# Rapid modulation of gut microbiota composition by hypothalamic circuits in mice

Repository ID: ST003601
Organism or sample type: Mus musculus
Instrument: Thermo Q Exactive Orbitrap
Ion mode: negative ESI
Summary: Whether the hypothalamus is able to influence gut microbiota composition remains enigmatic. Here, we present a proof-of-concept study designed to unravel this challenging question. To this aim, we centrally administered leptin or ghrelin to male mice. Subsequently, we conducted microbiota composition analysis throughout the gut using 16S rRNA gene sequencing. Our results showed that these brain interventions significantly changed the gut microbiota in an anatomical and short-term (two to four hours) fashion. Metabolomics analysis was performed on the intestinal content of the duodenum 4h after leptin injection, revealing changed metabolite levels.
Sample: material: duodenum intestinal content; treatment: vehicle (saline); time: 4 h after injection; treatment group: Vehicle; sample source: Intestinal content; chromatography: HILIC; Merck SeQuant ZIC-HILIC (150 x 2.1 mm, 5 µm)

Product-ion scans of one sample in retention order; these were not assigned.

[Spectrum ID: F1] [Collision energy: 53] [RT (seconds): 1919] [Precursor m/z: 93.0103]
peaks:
- 61.9996/158
- 65.0148/483
- 65.9987/382
- 66.0680/169
- 81.9549/141
- 93.0102/999

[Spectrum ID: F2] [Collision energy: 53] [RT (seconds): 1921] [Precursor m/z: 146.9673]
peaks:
- 61.9884/999

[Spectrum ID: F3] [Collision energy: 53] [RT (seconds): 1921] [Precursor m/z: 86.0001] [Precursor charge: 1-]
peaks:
- 51.5234/52
- 63.2527/46
- 77.1316/56
- 86.0002/999

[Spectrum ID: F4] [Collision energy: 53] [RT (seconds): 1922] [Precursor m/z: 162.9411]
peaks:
- 61.2947/26
- 61.9883/999
- 78.9543/30
- 110.6056/31
- 118.6337/31
- 150.3949/30

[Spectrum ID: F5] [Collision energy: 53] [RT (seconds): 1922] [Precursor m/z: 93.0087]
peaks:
- 64.0067/210
- 65.0148/548
- 65.9988/227
- 93.0107/999

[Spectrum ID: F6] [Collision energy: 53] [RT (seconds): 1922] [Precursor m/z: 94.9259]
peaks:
- 62.0303/336
- 62.2215/317
- 75.7441/351
- 75.8214/298
- 77.6249/313
- 94.9262/999

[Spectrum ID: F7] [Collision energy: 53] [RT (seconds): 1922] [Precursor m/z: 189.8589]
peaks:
- 61.9883/999
- 62.6041/160
- 70.3681/167
- 74.3472/172
- 75.5780/171
- 85.3700/202
- 88.1949/195
- 113.4590/224
- 131.5554/197
- 138.2011/208
- 143.8667/572
- 161.8780/202

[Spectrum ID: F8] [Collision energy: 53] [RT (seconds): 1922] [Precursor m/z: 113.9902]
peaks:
- 68.9957/999
- 69.9993/688
- 70.9101/435
- 104.8487/402

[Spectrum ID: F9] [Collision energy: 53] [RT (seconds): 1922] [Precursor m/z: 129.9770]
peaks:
- 55.5440/135
- 59.3155/131
- 61.9884/999
- 63.6930/144
- 80.8290/154

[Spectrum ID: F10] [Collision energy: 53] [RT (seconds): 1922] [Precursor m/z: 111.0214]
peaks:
- 65.0804/798
- 78.9596/999
- 79.9579/844
- 91.9903/949

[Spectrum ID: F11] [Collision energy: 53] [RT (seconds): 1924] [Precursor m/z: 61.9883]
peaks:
- 61.9884/999

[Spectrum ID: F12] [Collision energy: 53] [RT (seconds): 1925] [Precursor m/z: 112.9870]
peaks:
- 68.9959/999
- 112.9873/33

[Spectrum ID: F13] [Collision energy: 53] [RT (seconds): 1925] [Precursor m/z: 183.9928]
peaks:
- 68.9959/999
- 69.9992/520
- 75.0835/30
- 112.9871/109
- 113.9905/230

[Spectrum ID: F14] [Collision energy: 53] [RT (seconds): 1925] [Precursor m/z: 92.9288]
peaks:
- 64.0066/592
- 65.0147/999
- 65.9983/508
- 76.0696/321
- 92.9290/966

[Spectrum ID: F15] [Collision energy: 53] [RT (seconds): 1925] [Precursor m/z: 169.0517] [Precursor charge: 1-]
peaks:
- 57.0582/464
- 67.0194/574
- 73.9478/649
- 85.0305/683
- 91.9920/819
- 96.9831/699
- 100.1303/656
- 109.0316/667
- 158.8445/633
- 169.0519/999

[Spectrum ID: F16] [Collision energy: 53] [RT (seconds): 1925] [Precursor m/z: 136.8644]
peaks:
- 65.9986/580
- 79.9577/419
- 91.9913/659
- 93.0357/225
- 99.8944/265
- 125.9675/260
- 136.8643/999

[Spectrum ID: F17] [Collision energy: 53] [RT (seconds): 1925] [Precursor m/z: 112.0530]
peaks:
- 91.9942/396
- 95.1790/377
- 97.1948/405
- 112.0531/999

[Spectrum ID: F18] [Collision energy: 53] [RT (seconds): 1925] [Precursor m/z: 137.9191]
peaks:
- 52.1865/125
- 55.4229/117
- 61.9884/999
- 69.8590/133
- 78.1387/125
- 80.3828/147
- 90.6442/144

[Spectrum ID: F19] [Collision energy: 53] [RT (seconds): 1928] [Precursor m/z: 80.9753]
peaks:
- 52.0636/878
- 54.4729/990
- 57.1394/999
- 67.0752/973

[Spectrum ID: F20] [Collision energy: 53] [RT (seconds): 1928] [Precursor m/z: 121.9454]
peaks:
- 50.1811/29
- 61.9884/999
- 79.7808/34
- 86.9806/30
- 91.9899/32

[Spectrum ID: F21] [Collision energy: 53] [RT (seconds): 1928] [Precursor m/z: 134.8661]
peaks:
- 65.0150/200
- 66.0101/87
- 71.0652/61
- 85.8948/60
- 91.9912/88
- 92.0263/348
- 99.9270/156
- 116.1003/68
- 127.1612/69
- 134.8669/999

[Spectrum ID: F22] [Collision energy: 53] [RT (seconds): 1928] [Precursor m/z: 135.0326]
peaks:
- 65.0150/564
- 91.9911/280
- 92.0263/999
- 99.9272/291
- 135.0331/513

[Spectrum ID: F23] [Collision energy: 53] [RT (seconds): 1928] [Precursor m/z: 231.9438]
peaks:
- 61.9884/999
- 91.9883/105
- 91.9932/101
- 99.9270/172
- 136.0490/54

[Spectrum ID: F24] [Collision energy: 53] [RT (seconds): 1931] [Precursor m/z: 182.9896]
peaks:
- 68.9959/999
- 112.9872/265

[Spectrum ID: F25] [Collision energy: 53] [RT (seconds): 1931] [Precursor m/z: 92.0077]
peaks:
- 50.9145/857
- 51.4537/790
- 54.8799/935
- 58.0445/999
- 61.0528/864

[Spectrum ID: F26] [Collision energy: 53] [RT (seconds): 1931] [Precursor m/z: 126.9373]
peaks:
- 53.9186/67
- 82.9466/999
- 115.9986/102

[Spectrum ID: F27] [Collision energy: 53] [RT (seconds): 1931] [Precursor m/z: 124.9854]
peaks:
- 51.2605/33
- 61.9884/999
- 65.4293/38
- 72.5205/35
- 78.0479/35
- 96.9612/143
- 103.1622/37

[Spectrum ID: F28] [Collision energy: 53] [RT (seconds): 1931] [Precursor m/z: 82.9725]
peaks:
- 52.9519/984
- 54.9611/956
- 60.0826/999

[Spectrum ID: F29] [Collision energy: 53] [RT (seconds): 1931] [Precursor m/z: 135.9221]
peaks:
- 61.9883/999
- 91.9889/108
- 91.9937/103
- 98.9938/75

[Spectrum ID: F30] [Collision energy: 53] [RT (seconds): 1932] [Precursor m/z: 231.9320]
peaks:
- 51.3376/59
- 60.7703/65
- 61.2684/61
- 61.9884/999
- 64.3582/67
- 64.6790/66
- 73.5605/69
- 84.5798/65
- 99.9271/179
- 143.4104/70
- 150.1091/79
- 150.3923/82

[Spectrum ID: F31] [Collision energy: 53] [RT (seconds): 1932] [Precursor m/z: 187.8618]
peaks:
- 61.9885/999
- 66.0098/164
- 141.8693/845
- 147.0675/167
- 159.8808/430
- 168.8440/174

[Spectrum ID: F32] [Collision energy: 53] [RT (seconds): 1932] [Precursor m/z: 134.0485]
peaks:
- 53.4257/218
- 54.3248/203
- 59.6178/216
- 88.2059/257
- 88.7079/249
- 91.9899/454
- 96.6827/244
- 105.5326/264
- 107.0376/366
- 125.6277/239
- 134.0487/999

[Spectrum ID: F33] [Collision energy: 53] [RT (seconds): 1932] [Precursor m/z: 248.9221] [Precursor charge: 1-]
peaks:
- 61.9884/305
- 91.9902/684
- 99.9268/999
- 118.8546/299
- 123.1354/357

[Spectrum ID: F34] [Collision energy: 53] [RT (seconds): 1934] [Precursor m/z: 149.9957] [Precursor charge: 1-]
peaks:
- 50.7519/135
- 50.7595/138
- 53.3755/171
- 60.7798/172
- 76.2487/162
- 94.6150/172
- 96.1483/168
- 106.0058/525
- 149.9958/999

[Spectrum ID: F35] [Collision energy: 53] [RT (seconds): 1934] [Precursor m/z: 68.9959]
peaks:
- 55.4926/936
- 65.3800/999

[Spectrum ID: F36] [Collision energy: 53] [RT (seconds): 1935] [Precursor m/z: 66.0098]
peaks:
- 53.5687/11
- 66.0098/999

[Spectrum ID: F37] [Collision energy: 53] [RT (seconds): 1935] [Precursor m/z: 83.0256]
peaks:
- 50.5181/89
- 83.0256/999

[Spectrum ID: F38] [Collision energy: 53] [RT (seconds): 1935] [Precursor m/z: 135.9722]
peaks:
- 56.0536/51
- 61.9884/999
- 65.0148/62
- 84.0399/54
- 135.9727/177

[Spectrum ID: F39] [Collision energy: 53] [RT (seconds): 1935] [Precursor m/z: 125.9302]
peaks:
- 65.9989/674
- 79.0330/512
- 114.9055/548
- 125.9304/999

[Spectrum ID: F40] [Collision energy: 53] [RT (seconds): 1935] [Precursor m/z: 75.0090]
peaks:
- 75.0089/999

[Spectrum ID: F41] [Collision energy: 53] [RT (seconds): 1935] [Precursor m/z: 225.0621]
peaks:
- 52.0787/541
- 61.9884/698
- 91.9887/963
- 91.9937/999
- 132.1349/759
- 180.8274/670
- 212.2511/736

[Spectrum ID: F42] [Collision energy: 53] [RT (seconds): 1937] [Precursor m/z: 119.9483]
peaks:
- 61.9884/999

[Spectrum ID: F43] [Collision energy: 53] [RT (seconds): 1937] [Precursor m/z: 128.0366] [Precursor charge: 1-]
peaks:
- 57.9504/89
- 70.9864/94
- 81.0557/103
- 91.9913/129
- 128.0369/999

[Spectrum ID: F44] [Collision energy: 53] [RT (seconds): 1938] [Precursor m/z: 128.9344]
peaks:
- 51.5032/126
- 52.6746/137
- 56.1633/172
- 57.5257/138
- 58.4494/142
- 61.8473/131
- 84.9437/999
- 91.9929/165
- 112.7929/135
- 114.3255/156

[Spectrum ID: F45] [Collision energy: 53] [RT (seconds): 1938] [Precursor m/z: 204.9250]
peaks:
- 61.9884/999
- 91.9899/227
- 107.9946/118
- 137.0296/119
- 162.9429/119

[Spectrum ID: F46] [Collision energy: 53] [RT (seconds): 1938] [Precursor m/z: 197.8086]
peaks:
- 55.8341/448
- 61.9885/999
- 63.2771/487
- 76.2965/482
- 85.4424/628
- 91.9930/919
- 130.4481/516
- 162.8409/871

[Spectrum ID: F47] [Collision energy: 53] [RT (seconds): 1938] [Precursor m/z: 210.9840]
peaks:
- 51.0433/496
- 52.0395/492
- 68.9958/999
- 73.9962/527
- 90.0197/692
- 186.8332/763

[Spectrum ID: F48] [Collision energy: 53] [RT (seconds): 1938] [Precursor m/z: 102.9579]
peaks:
- 59.0139/338
- 60.4255/294
- 61.9884/999
- 76.2638/331
- 91.9911/760

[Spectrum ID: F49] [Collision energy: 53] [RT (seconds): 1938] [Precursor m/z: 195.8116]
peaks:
- 61.9883/750
- 102.1432/669
- 160.8443/999

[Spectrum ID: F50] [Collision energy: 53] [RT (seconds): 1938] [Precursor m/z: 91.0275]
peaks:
- 53.8513/975
- 56.5437/843
- 66.8544/950
- 67.4767/874
- 74.3810/999

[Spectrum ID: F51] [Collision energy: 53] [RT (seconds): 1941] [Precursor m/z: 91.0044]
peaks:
- 50.0681/969
- 50.3191/849
- 70.7768/889
- 76.3043/999
